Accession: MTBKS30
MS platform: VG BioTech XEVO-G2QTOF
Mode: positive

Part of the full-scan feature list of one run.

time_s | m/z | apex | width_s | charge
162 | 1470.281 | 4.0e2 | 1 | 1
163 | 448.190 | 1.0e3 | 1 | -
163 | 394.061 | 7.6e2 | 3 | -
163 | 872.228 | 4.0e2 | 1 | -
163 | 1119.214 | 4.0e2 | 1 | -
163 | 335.078 | 4.1e2 | 2 | -
163 | 448.200 | 8.7e2 | 1 | -
163 | 692.198 | 8.6e2 | 1 | -
163 | 762.103 | 6.9e2 | 1 | -
163 | 693.190 | 5.3e2 | 1 | -
163 | 321.146 | 3.7e2 | 2 | -
163 | 1116.190 | 7.1e2 | 2 | -
163 | 871.222 | 6.9e2 | 1 | -
163 | 762.113 | 4.4e2 | 3 | -
163 | 1114.201 | 3.8e2 | 1 | -
163 | 1063.308 | 4.4e2 | 3 | 1
163 | 448.193 | 1.1e3 | 2 | -
163 | 689.180 | 5.0e2 | 2 | -
163 | 871.232 | 8.1e2 | 2 | 1
163 | 853.218 | 4.7e2 | 1 | -
164 | 287.116 | 5.6e2 | 3 | -
164 | 763.121 | 5.3e2 | 4 | -
164 | 689.161 | 5.2e2 | 1 | -
164 | 265.154 | 7.1e2 | 1 | 1
164 | 705.172 | 4.4e2 | 1 | -
164 | 747.154 | 4.4e2 | 3 | -
164 | 853.232 | 4.0e2 | 1 | -
164 | 375.105 | 3.8e2 | 2 | -
164 | 499.125 | 5.7e2 | 2 | -
164 | 498.012 | 4.1e2 | 1 | -
164 | 408.013 | 3.9e2 | 2 | -
165 | 166.085 | 4.0e2 | 2 | -
165 | 182.982 | 3.8e2 | 1 | -
165 | 762.103 | 5.1e2 | 2 | -
166 | 273.059 | 5.5e2 | 2 | -
166 | 448.122 | 4.1e2 | 1 | -
166 | 705.169 | 5.6e2 | 1 | -
166 | 707.187 | 8.1e2 | 3 | -
166 | 710.196 | 5.8e2 | 3 | -
166 | 273.064 | 5.4e2 | 2 | -
166 | 353.086 | 4.7e2 | 1 | -
166 | 518.136 | 3.8e2 | 1 | -
167 | 110.020 | 5.8e2 | 2 | -
167 | 141.958 | 4.1e2 | 2 | -
167 | 531.148 | 3.9e2 | 2 | -
167 | 705.183 | 5.1e2 | 1 | -
167 | 182.987 | 4.1e2 | 1 | -
168 | 710.198 | 3.8e2 | 1 | -
168 | 559.193 | 3.8e2 | 2 | -
168 | 531.155 | 3.8e2 | 1 | -
168 | 709.188 | 6.3e2 | 1 | -
168 | 356.101 | 4.7e2 | 1 | -
168 | 413.143 | 6.2e2 | 1 | -
168 | 343.084 | 4.0e2 | 1 | -
168 | 913.283 | 3.9e2 | 2 | -
168 | 709.209 | 7.6e2 | 1 | -
169 | 146.060 | 1.0e3 | 2 | -
169 | 130.967 | 5.3e2 | 2 | -
169 | 182.987 | 3.8e2 | 3 | -
169 | 209.091 | 4.0e2 | 2 | -
169 | 281.102 | 7.1e2 | 3 | -
169 | 344.110 | 5.4e2 | 1 | -
169 | 273.061 | 4.8e2 | 1 | -
169 | 135.079 | 6.0e2 | 1 | -
170 | 343.077 | 4.7e2 | 2 | -
170 | 177.055 | 7.2e2 | 4 | -
170 | 447.109 | 6.0e2 | 2 | -
170 | 517.144 | 4.8e2 | 1 | -
170 | 710.205 | 3.9e2 | 1 | -
170 | 137.060 | 5.4e2 | 2 | -
170 | 413.139 | 4.6e2 | 1 | -
170 | 353.089 | 7.1e2 | 1 | -
171 | 341.088 | 1.2e3 | 2 | 1
171 | 707.182 | 4.9e2 | 1 | -
171 | 169.978 | 4.2e2 | 3 | -
171 | 181.051 | 4.9e2 | 2 | -
171 | 337.092 | 9.4e2 | 4 | -
171 | 181.047 | 6.6e2 | 1 | -
171 | 135.081 | 5.9e2 | 1 | -
171 | 157.051 | 3.9e2 | 3 | -
171 | 710.197 | 3.8e2 | 1 | -
171 | 447.106 | 4.3e2 | 1 | -
171 | 135.044 | 3.9e2 | 3 | -
171 | 327.106 | 6.3e2 | 1 | -
171 | 343.082 | 4.7e2 | 1 | -
171 | 707.191 | 4.7e2 | 2 | -
171 | 356.104 | 4.4e2 | 2 | -
172 | 344.114 | 7.8e2 | 4 | -
172 | 353.086 | 5.1e2 | 5 | -
172 | 709.180 | 5.2e2 | 1 | -
172 | 181.048 | 3.7e2 | 1 | -
173 | 611.154 | 4.2e2 | 2 | -
173 | 265.157 | 1.1e3 | 1 | -
173 | 265.152 | 1.1e3 | 1 | -
173 | 344.109 | 5.2e2 | 1 | -
173 | 447.104 | 4.2e2 | 1 | -
173 | 515.112 | 6.9e2 | 1 | -
173 | 130.966 | 5.1e2 | 5 | -
174 | 242.140 | 4.3e2 | 3 | -
174 | 355.105 | 6.3e2 | 2 | 1
174 | 707.194 | 4.4e2 | 1 | -
174 | 628.166 | 3.8e2 | 2 | -
174 | 341.093 | 3.8e2 | 1 | -
174 | 158.003 | 4.8e2 | 5 | -
174 | 242.137 | 4.0e2 | 2 | -
174 | 265.156 | 8.7e2 | 1 | -
175 | 776.209 | 4.7e2 | 1 | -
175 | 710.206 | 4.6e2 | 3 | -
175 | 515.126 | 9.0e2 | 1 | -
175 | 707.182 | 6.1e2 | 1 | -
175 | 466.107 | 5.5e2 | 2 | 1
175 | 689.178 | 4.3e2 | 3 | -
175 | 320.155 | 6.4e2 | 1 | -
176 | 447.115 | 9.5e2 | 4 | -
176 | 202.952 | 4.7e2 | 1 | -
176 | 355.099 | 5.7e2 | 1 | -
176 | 707.189 | 5.3e2 | 1 | -
176 | 611.161 | 1.1e3 | 2 | 1
176 | 110.020 | 5.1e2 | 3 | -
176 | 776.213 | 6.4e2 | 2 | -
176 | 710.204 | 6.2e2 | 2 | -
176 | 705.165 | 4.9e2 | 1 | -
177 | 320.150 | 3.9e2 | 3 | -
177 | 509.216 | 3.7e2 | 2 | -
177 | 509.207 | 4.3e2 | 1 | -
177 | 407.132 | 6.5e2 | 3 | -
177 | 707.179 | 5.3e2 | 1 | 1
178 | 707.169 | 4.3e2 | 1 | -
178 | 407.124 | 4.1e2 | 1 | -
178 | 707.180 | 5.0e2 | 2 | -
179 | 386.199 | 3.8e2 | 1 | -
179 | 158.002 | 5.0e2 | 3 | -
179 | 128.951 | 4.7e2 | 2 | -
179 | 165.091 | 4.1e2 | 3 | -
179 | 707.194 | 4.0e2 | 1 | 1
179 | 182.986 | 3.9e2 | 3 | -
179 | 387.201 | 6.8e2 | 3 | -
179 | 202.950 | 5.2e2 | 1 | -
179 | 111.019 | 4.9e2 | 1 | -
180 | 774.233 | 9.1e2 | 1 | -
180 | 164.041 | 4.7e2 | 3 | -
180 | 691.190 | 1.1e3 | 1 | -
180 | 139.039 | 6.7e2 | 1 | -
180 | 325.069 | 6.4e2 | 1 | -
180 | 169.978 | 4.5e2 | 1 | -
180 | 709.209 | 6.6e2 | 1 | -
180 | 515.123 | 5.1e2 | 1 | 1
181 | 158.004 | 5.6e2 | 2 | -
181 | 325.074 | 5.4e2 | 1 | -
181 | 760.215 | 6.8e2 | 1 | -
181 | 596.161 | 4.1e2 | 1 | -
181 | 795.162 | 4.3e2 | 1 | -
182 | 761.226 | 5.4e2 | 2 | -
182 | 325.069 | 3.8e2 | 1 | 1
182 | 287.055 | 7.9e2 | 1 | 1
182 | 377.064 | 5.8e2 | 3 | -
182 | 709.193 | 3.8e2 | 1 | -
183 | 339.109 | 8.7e2 | 3 | -
183 | 773.217 | 4.8e2 | 1 | -
183 | 613.168 | 6.3e2 | 1 | -
183 | 795.177 | 9.0e2 | 2 | -
183 | 318.154 | 5.8e2 | 2 | -
183 | 596.178 | 1.2e3 | 1 | -
183 | 443.227 | 3.8e2 | 2 | -
183 | 130.161 | 4.0e2 | 0 | -
184 | 920.269 | 3.9e2 | 1 | -
184 | 596.156 | 5.0e2 | 1 | -
184 | 451.109 | 4.2e2 | 1 | -
184 | 353.197 | 9.0e2 | 3 | -
184 | 191.143 | 1.0e3 | 3 | -
184 | 919.270 | 8.3e2 | 4 | -
184 | 176.152 | 6.2e2 | 2 | -
184 | 400.160 | 4.4e2 | 2 | -
184 | 353.193 | 7.0e2 | 1 | 1
185 | 133.102 | 5.4e2 | 1 | -
185 | 691.189 | 4.1e2 | 2 | 1
185 | 434.277 | 3.9e2 | 1 | -
185 | 173.132 | 8.4e2 | 2 | -
185 | 181.086 | 7.5e2 | 2 | -
185 | 209.151 | 6.4e2 | 1 | -
185 | 209.154 | 6.7e2 | 3 | -
185 | 181.050 | 6.2e2 | 3 | 1
185 | 354.095 | 4.6e2 | 1 | -
185 | 760.216 | 5.2e2 | 1 | -
186 | 919.258 | 7.1e2 | 1 | -
186 | 461.224 | 3.8e2 | 1 | -
186 | 354.090 | 5.2e2 | 1 | -
186 | 353.088 | 9.4e2 | 3 | -
186 | 691.192 | 4.6e2 | 1 | -
186 | 354.095 | 4.7e2 | 1 | -
186 | 387.201 | 4.5e2 | 1 | 1
187 | 709.196 | 3.8e2 | 3 | -
187 | 691.180 | 3.8e2 | 1 | 1
187 | 426.238 | 4.3e2 | 2 | -
188 | 148.050 | 4.3e2 | 3 | -
188 | 372.166 | 7.6e2 | 3 | 1
188 | 419.132 | 4.3e2 | 2 | -
189 | 353.086 | 6.2e2 | 4 | -
189 | 787.244 | 3.8e2 | 2 | -
190 | 596.158 | 4.4e2 | 1 | -
